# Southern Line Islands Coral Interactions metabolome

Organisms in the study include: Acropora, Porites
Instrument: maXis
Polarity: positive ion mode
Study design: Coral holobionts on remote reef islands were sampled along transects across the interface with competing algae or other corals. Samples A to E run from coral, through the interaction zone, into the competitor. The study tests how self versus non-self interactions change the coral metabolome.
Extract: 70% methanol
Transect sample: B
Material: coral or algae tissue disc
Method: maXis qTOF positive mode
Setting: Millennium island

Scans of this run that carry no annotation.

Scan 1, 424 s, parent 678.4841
msms:
- {mz: 95.086, int: 0.432}
- {mz: 133.085, int: 0.568}
- {mz: 164.117, int: 0.448}
- {mz: 177.111, int: 1.000}
- {mz: 191.112, int: 0.456}
- {mz: 192.114, int: 0.376}
- {mz: 209.116, int: 0.432}
- {mz: 248.211, int: 0.384}
- {mz: 280.166, int: 0.432}
- {mz: 281.120, int: 0.384}
- {mz: 291.224, int: 0.656}
- {mz: 292.230, int: 0.416}
- {mz: 299.005, int: 0.408}
- {mz: 397.153, int: 0.384}
- {mz: 420.187, int: 0.400}
- {mz: 425.116, int: 0.488}
- {mz: 452.226, int: 0.448}
- {mz: 453.060, int: 0.392}
- {mz: 495.238, int: 0.392}
- {mz: 525.216, int: 0.368}
- {mz: 557.279, int: 0.384}
- {mz: 639.279, int: 0.520}

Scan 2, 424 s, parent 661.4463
msms:
- {mz: 101.067, int: 0.381}
- {mz: 149.092, int: 0.353}
- {mz: 197.081, int: 0.403}
- {mz: 247.200, int: 0.425}
- {mz: 260.100, int: 0.324}
- {mz: 290.199, int: 0.338}
- {mz: 291.229, int: 0.432}
- {mz: 301.138, int: 0.561}
- {mz: 321.263, int: 0.353}
- {mz: 335.134, int: 0.353}
- {mz: 349.178, int: 1.000}
- {mz: 365.156, int: 0.353}
- {mz: 389.293, int: 0.345}
- {mz: 394.333, int: 0.475}
- {mz: 436.127, int: 0.453}
- {mz: 479.232, int: 0.338}
- {mz: 487.234, int: 0.360}
- {mz: 580.218, int: 0.338}
- {mz: 595.384, int: 0.353}
- {mz: 613.381, int: 0.360}
- {mz: 639.301, int: 0.403}
- {mz: 652.127, int: 0.367}

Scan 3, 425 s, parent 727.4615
msms:
- {mz: 107.113, int: 0.059}
- {mz: 123.080, int: 0.073}
- {mz: 132.100, int: 0.059}
- {mz: 184.075, int: 0.056}
- {mz: 258.283, int: 0.058}
- {mz: 272.325, int: 0.061}
- {mz: 283.969, int: 0.071}
- {mz: 286.312, int: 0.054}
- {mz: 308.160, int: 0.057}
- {mz: 341.319, int: 0.079}
- {mz: 348.278, int: 0.057}
- {mz: 355.251, int: 0.059}
- {mz: 380.255, int: 0.054}
- {mz: 391.267, int: 0.066}
- {mz: 415.201, int: 0.066}
- {mz: 419.176, int: 0.088}
- {mz: 447.859, int: 0.063}
- {mz: 484.250, int: 0.067}
- {mz: 592.255, int: 0.066}
- {mz: 604.074, int: 0.054}
- {mz: 639.748, int: 0.058}
- {mz: 727.461, int: 1.000}

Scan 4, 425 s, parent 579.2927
msms:
- {mz: 107.087, int: 0.156}
- {mz: 113.071, int: 0.132}
- {mz: 121.098, int: 0.168}
- {mz: 137.134, int: 0.118}
- {mz: 173.023, int: 0.161}
- {mz: 207.142, int: 0.125}
- {mz: 220.132, int: 0.154}
- {mz: 270.319, int: 0.272}
- {mz: 285.957, int: 0.166}
- {mz: 301.139, int: 1.000}
- {mz: 302.147, int: 0.324}
- {mz: 334.106, int: 0.130}
- {mz: 344.973, int: 0.125}
- {mz: 367.723, int: 0.154}
- {mz: 374.317, int: 0.139}
- {mz: 391.319, int: 0.327}
- {mz: 392.320, int: 0.132}
- {mz: 450.200, int: 0.125}
- {mz: 468.852, int: 0.123}
- {mz: 556.300, int: 0.132}
- {mz: 576.421, int: 0.185}
- {mz: 577.430, int: 0.120}

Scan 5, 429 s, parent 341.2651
msms:
- {mz: 105.031, int: 0.248}
- {mz: 109.098, int: 0.342}
- {mz: 111.045, int: 0.223}
- {mz: 121.066, int: 0.292}
- {mz: 122.917, int: 0.218}
- {mz: 124.118, int: 0.218}
- {mz: 137.062, int: 1.000}
- {mz: 154.942, int: 0.228}
- {mz: 161.134, int: 0.238}
- {mz: 171.871, int: 0.233}
- {mz: 179.116, int: 0.243}
- {mz: 184.108, int: 0.238}
- {mz: 200.944, int: 0.248}
- {mz: 202.921, int: 0.213}
- {mz: 212.943, int: 0.243}
- {mz: 212.978, int: 0.243}
- {mz: 229.163, int: 0.228}
- {mz: 268.183, int: 0.272}
- {mz: 287.155, int: 0.223}
- {mz: 316.994, int: 0.549}
- {mz: 318.000, int: 0.218}
- {mz: 319.001, int: 0.218}

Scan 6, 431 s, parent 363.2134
msms:
- {mz: 95.050, int: 0.529}
- {mz: 95.085, int: 0.529}
- {mz: 96.048, int: 0.612}
- {mz: 122.073, int: 0.612}
- {mz: 123.113, int: 0.576}
- {mz: 135.084, int: 0.647}
- {mz: 136.931, int: 1.000}
- {mz: 143.004, int: 0.518}
- {mz: 149.024, int: 0.600}
- {mz: 154.947, int: 0.529}
- {mz: 168.013, int: 0.730}
- {mz: 177.909, int: 0.518}
- {mz: 192.105, int: 0.518}
- {mz: 192.959, int: 0.541}
- {mz: 210.981, int: 0.518}
- {mz: 247.158, int: 0.518}
- {mz: 250.946, int: 1.000}
- {mz: 294.216, int: 0.588}
- {mz: 316.984, int: 0.918}
- {mz: 317.996, int: 0.600}
- {mz: 341.172, int: 0.529}
- {mz: 361.264, int: 0.541}

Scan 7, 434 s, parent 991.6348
msms:
- {mz: 181.079, int: 0.182}
- {mz: 184.067, int: 0.139}
- {mz: 234.185, int: 0.162}
- {mz: 307.025, int: 0.182}
- {mz: 312.328, int: 0.135}
- {mz: 341.300, int: 0.125}
- {mz: 344.212, int: 0.188}
- {mz: 349.276, int: 0.165}
- {mz: 354.299, int: 0.125}
- {mz: 466.330, int: 1.000}
- {mz: 467.334, int: 0.409}
- {mz: 468.339, int: 0.413}
- {mz: 469.361, int: 0.119}
- {mz: 469.931, int: 0.142}
- {mz: 470.344, int: 0.139}
- {mz: 508.348, int: 0.139}
- {mz: 524.365, int: 0.970}
- {mz: 524.448, int: 0.158}
- {mz: 525.368, int: 0.244}
- {mz: 527.311, int: 0.244}
- {mz: 586.240, int: 0.149}
- {mz: 866.135, int: 0.122}

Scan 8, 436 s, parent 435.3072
msms:
- {mz: 57.989, int: 0.438}
- {mz: 133.063, int: 0.486}
- {mz: 151.069, int: 0.505}
- {mz: 161.961, int: 0.409}
- {mz: 178.166, int: 0.457}
- {mz: 183.136, int: 0.505}
- {mz: 195.060, int: 0.457}
- {mz: 209.077, int: 0.419}
- {mz: 225.035, int: 0.467}
- {mz: 244.151, int: 0.409}
- {mz: 248.204, int: 0.467}
- {mz: 251.031, int: 0.514}
- {mz: 276.165, int: 0.448}
- {mz: 289.137, int: 0.467}
- {mz: 317.191, int: 0.495}
- {mz: 335.180, int: 0.428}
- {mz: 339.182, int: 0.428}
- {mz: 349.266, int: 0.990}
- {mz: 350.269, int: 0.419}
- {mz: 417.297, int: 1.000}
- {mz: 418.303, int: 0.514}
- {mz: 433.289, int: 0.810}

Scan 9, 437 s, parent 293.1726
msms:
- {mz: 99.045, int: 0.611}
- {mz: 102.928, int: 0.383}
- {mz: 104.104, int: 0.154}
- {mz: 118.921, int: 0.587}
- {mz: 119.087, int: 0.187}
- {mz: 122.029, int: 0.145}
- {mz: 136.930, int: 1.000}
- {mz: 138.935, int: 0.145}
- {mz: 142.051, int: 0.169}
- {mz: 144.970, int: 0.160}
- {mz: 148.968, int: 0.154}
- {mz: 154.941, int: 0.590}
- {mz: 162.944, int: 0.365}
- {mz: 172.948, int: 0.223}
- {mz: 174.948, int: 0.256}
- {mz: 180.959, int: 0.247}
- {mz: 190.964, int: 0.145}
- {mz: 192.956, int: 0.440}
- {mz: 193.965, int: 0.151}
- {mz: 194.910, int: 0.163}
- {mz: 198.968, int: 0.190}
- {mz: 207.945, int: 0.157}

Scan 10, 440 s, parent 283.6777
msms:
- {mz: 102.052, int: 0.559}
- {mz: 104.111, int: 0.714}
- {mz: 108.090, int: 0.571}
- {mz: 111.115, int: 0.662}
- {mz: 112.997, int: 0.649}
- {mz: 121.105, int: 0.610}
- {mz: 161.126, int: 0.662}
- {mz: 162.915, int: 0.571}
- {mz: 167.141, int: 0.559}
- {mz: 168.082, int: 0.714}
- {mz: 177.132, int: 0.727}
- {mz: 183.142, int: 0.714}
- {mz: 207.101, int: 0.636}
- {mz: 221.004, int: 0.571}
- {mz: 221.123, int: 0.624}
- {mz: 225.041, int: 0.597}
- {mz: 228.981, int: 0.636}
- {mz: 237.980, int: 0.571}
- {mz: 239.016, int: 0.624}
- {mz: 251.918, int: 0.662}
- {mz: 268.303, int: 1.000}
- {mz: 277.340, int: 0.649}

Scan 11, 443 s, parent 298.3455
msms:
- {mz: 95.077, int: 0.483}
- {mz: 104.105, int: 0.879}
- {mz: 112.014, int: 0.615}
- {mz: 150.051, int: 0.494}
- {mz: 154.937, int: 0.461}
- {mz: 159.059, int: 0.703}
- {mz: 160.990, int: 0.517}
- {mz: 161.126, int: 0.505}
- {mz: 164.030, int: 0.505}
- {mz: 166.062, int: 0.549}
- {mz: 174.976, int: 0.461}
- {mz: 177.126, int: 0.494}
- {mz: 180.951, int: 1.000}
- {mz: 189.162, int: 0.659}
- {mz: 192.955, int: 0.517}
- {mz: 196.076, int: 0.527}
- {mz: 202.997, int: 0.494}
- {mz: 206.892, int: 0.539}
- {mz: 211.967, int: 0.539}
- {mz: 213.000, int: 0.461}
- {mz: 233.062, int: 0.472}
- {mz: 255.138, int: 0.461}

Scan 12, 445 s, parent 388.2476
msms:
- {mz: 115.054, int: 0.750}
- {mz: 119.083, int: 0.732}
- {mz: 121.107, int: 0.893}
- {mz: 134.093, int: 0.786}
- {mz: 149.096, int: 0.768}
- {mz: 155.070, int: 0.786}
- {mz: 174.108, int: 0.750}
- {mz: 176.102, int: 0.750}
- {mz: 203.108, int: 0.893}
- {mz: 205.050, int: 0.857}
- {mz: 207.035, int: 0.768}
- {mz: 213.079, int: 0.786}
- {mz: 222.130, int: 1.000}
- {mz: 226.012, int: 0.839}
- {mz: 228.975, int: 0.804}
- {mz: 251.078, int: 0.768}
- {mz: 261.111, int: 0.857}
- {mz: 277.141, int: 0.732}
- {mz: 299.204, int: 0.911}
- {mz: 332.184, int: 0.786}
- {mz: 341.156, int: 0.964}
- {mz: 386.292, int: 0.821}
